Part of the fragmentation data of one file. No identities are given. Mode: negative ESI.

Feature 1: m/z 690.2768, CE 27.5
mz,intensity
114.0186,100
232.0612,81
264.0876,22
70.0285,22
134.0602,15
117.0335,9
263.1289,7
96.9920,5
71.0126,5
188.0710,4
233.0637,4
151.0758,3
91.0543,3
160.0760,3

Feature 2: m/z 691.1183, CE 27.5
mz,intensity
96.9590,100
293.0461,4
79.9561,3
593.1519,2

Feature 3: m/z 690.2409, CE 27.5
mz,intensity
71.0126,100
59.0125,78
209.1177,74
89.0232,69
293.0874,54
125.0234,41
171.1014,33
233.0661,27
225.1120,25
210.1212,24
200.0468,24
101.0234,24
207.1022,21
227.1284,17

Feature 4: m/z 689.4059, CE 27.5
mz,intensity
379.1917,100
309.2072,97
197.1178,61
209.1177,43
291.1964,20
71.0126,19
121.0283,18
241.0499,17
109.0284,16
171.1017,16
111.0801,15
211.1343,14
269.1545,13
257.1537,13

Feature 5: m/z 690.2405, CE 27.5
mz,intensity
209.1176,100
71.0126,84
59.0125,52
293.2123,41
210.1214,38
225.1136,33
171.1019,32
659.3209,32
397.1354,30
169.1226,25
101.0234,20
227.1294,20
89.0234,19
207.1030,19

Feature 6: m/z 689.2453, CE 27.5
mz,intensity
189.0915,100
119.0492,94
309.1495,46
645.2549,24
603.2446,15
59.0126,10
203.1072,10
209.1177,7
71.0125,7
99.0075,6
190.0947,5
113.0233,5
107.0493,5
646.2580,4

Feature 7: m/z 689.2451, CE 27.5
mz,intensity
189.0914,100
119.0492,56
525.1983,32
203.1073,25
209.1177,22
59.0125,14
309.1501,12
177.0915,11
645.2571,11
225.1126,10
71.0125,10
171.1020,9
93.0333,7
99.0076,7

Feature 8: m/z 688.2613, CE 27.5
mz,intensity
394.1660,100
108.0206,37
200.0473,32
71.0126,16
688.2556,13
395.1695,12
59.0125,12
209.1180,11
171.0446,10
99.0076,9
101.0232,7
161.0452,6
113.0233,5
89.0233,5

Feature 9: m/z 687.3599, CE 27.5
mz,intensity
217.1076,100
687.3594,88
153.0913,29
109.0648,16
187.0970,15
135.0802,14
123.0806,9
136.0521,9
165.0913,7
59.0125,7
138.0677,6
218.1110,6
85.0281,5
71.0126,5

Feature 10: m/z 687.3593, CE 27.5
mz,intensity
217.1076,100
687.3599,81
153.0913,28
187.0968,16
109.0648,15
135.0807,14
123.0804,11
136.0520,8
59.0125,7
165.0913,7
138.0679,6
96.9589,5
71.0126,5
337.2036,4

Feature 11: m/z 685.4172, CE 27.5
mz,intensity
685.4167,100
125.0962,93
279.2331,58
187.0970,35
97.0648,18
123.0805,10
405.1768,8
423.1888,7
57.0331,5
101.0232,5
71.0124,4
253.0930,4
59.0124,4
280.2367,3

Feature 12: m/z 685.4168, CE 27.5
mz,intensity
685.4169,100
125.0961,87
187.0968,70
423.1875,23
279.2331,19
97.0647,12
123.0806,8
405.1765,6
59.0125,6
89.0229,5
71.0126,5
188.1005,3
101.0233,3
253.0932,3

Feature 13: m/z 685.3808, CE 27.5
mz,intensity
685.3806,100
150.0677,25
523.3276,17
179.1071,14
163.0757,7
164.0833,6
522.3212,4
477.3238,4
201.1124,3
343.2129,3
59.0125,3
341.2333,2
504.3086,2
351.2166,2

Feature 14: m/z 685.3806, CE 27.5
mz,intensity
685.3807,100
150.0677,36
179.1070,21
523.3279,14
163.0754,9
164.0832,6
59.0126,5
522.3201,5
393.2661,4
73.0283,4
505.3152,4
96.9591,3
477.3213,3
504.3099,3

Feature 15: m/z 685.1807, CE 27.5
mz,intensity
96.9589,100
119.0493,5
219.1025,5
59.0125,4
339.1599,4
197.1179,4
79.9561,3
71.0126,3
437.1276,3
113.0195,2
225.1134,2

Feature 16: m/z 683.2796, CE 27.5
mz,intensity
59.0125,100
225.1129,43
71.0126,43
623.2554,42
207.1020,27
101.0233,19
113.0234,19
89.0232,19
161.0449,17
85.0284,15
243.1236,14
99.0075,13
73.0281,12
181.1230,11

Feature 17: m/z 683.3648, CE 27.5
mz,intensity
623.3432,100
59.0125,54
387.2540,40
171.1020,36
405.2639,25
71.0126,18
624.3472,17
293.2121,17
101.0232,12
235.0817,12
369.2441,9
87.0076,8
89.0234,8
359.2593,8

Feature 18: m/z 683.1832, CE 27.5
mz,intensity
285.0767,100
303.0871,30
137.0234,10
639.1922,10
97.0284,10
270.0527,10
139.0387,8
286.0809,7
59.0126,6
99.0076,5
269.0458,5
165.0184,4
121.0283,4
220.0733,4

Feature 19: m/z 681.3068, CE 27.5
mz,intensity
135.0443,100
121.0287,27
203.1073,26
325.1442,22
109.0285,20
355.1568,19
59.0125,15
189.0912,15
91.0541,12
147.0443,11
245.1176,9
123.0440,8
177.0907,7
218.0947,7

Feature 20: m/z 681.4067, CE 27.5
mz,intensity
283.2642,100
397.1351,74
71.0125,37
59.0125,36
415.1458,32
89.0232,29
101.0232,28
113.0233,15
125.0235,14
235.0819,12
119.0339,9
87.0075,8
85.0282,8
284.2679,7

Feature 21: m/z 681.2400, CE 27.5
mz,intensity
417.1552,100
181.0498,32
59.0126,26
166.0264,26
71.0126,14
137.0232,12
387.1046,12
135.0448,10
418.1574,10
681.2452,8
101.0232,8
96.9589,8
151.0029,8
113.0233,7

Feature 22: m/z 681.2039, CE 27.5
mz,intensity
433.1504,100
96.9589,47
59.0125,24
373.1297,17
71.0126,15
358.1064,11
89.0231,10
434.1528,9
139.0027,8
135.0443,8
85.0284,8
163.0394,7
418.1281,7
113.0236,7

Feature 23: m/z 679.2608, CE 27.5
mz,intensity
99.0076,100
59.0125,98
191.0555,65
89.0232,58
71.0126,53
149.0448,43
135.0442,33
73.0281,31
96.9590,30
113.0234,27
85.0282,25
203.0554,24
396.1886,19
109.0284,16

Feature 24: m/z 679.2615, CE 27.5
mz,intensity
149.0599,100
485.1661,73
59.0126,48
175.1123,46
281.1542,33
71.0126,32
617.2574,22
113.0234,18
106.0415,16
101.0234,16
73.0281,16
637.3804,14
443.1558,14
99.0076,14

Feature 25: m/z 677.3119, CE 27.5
mz,intensity
119.0492,100
353.1394,30
93.0334,9
323.1652,8
233.0817,8
59.0126,5
120.0526,3
221.0819,3
203.0709,3
218.0580,3
354.1433,3
338.1162,2
219.0659,2
231.0654,2

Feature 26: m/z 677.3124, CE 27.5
mz,intensity
544.2468,100
545.2498,31
542.2300,28
279.2326,28
395.1504,23
59.0125,19
595.2894,17
119.0494,16
78.9578,15
677.3130,14
412.1901,12
423.1814,11
425.1956,11
353.1035,11

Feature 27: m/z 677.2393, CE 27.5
mz,intensity
337.1081,100
338.1155,67
283.0611,42
295.0613,41
277.2176,22
278.2205,20
59.0125,20
339.1230,19
71.0126,18
677.2404,17
398.1377,14
89.0231,13
101.0232,11
397.1350,10

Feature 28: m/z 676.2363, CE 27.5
mz,intensity
632.2454,100
269.1294,100
122.0602,81
138.0552,44
96.9588,43
452.1837,23
633.2534,20
614.2363,19
123.0315,17
267.1131,17
434.1726,16
390.1802,16
124.0394,13
146.0602,12

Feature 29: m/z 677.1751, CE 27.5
mz,intensity
96.9589,100
597.2192,9
177.0186,9
677.1726,7
196.0373,6
79.9562,3
137.0237,2

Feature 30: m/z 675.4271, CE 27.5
mz,intensity
59.0126,100

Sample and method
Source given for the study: Artocarpus heterophyllus
MS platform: Q Exactive
Dataset: Reference metabolome of Artocarpus heterophyllus, several tissues, redundant spectra removed
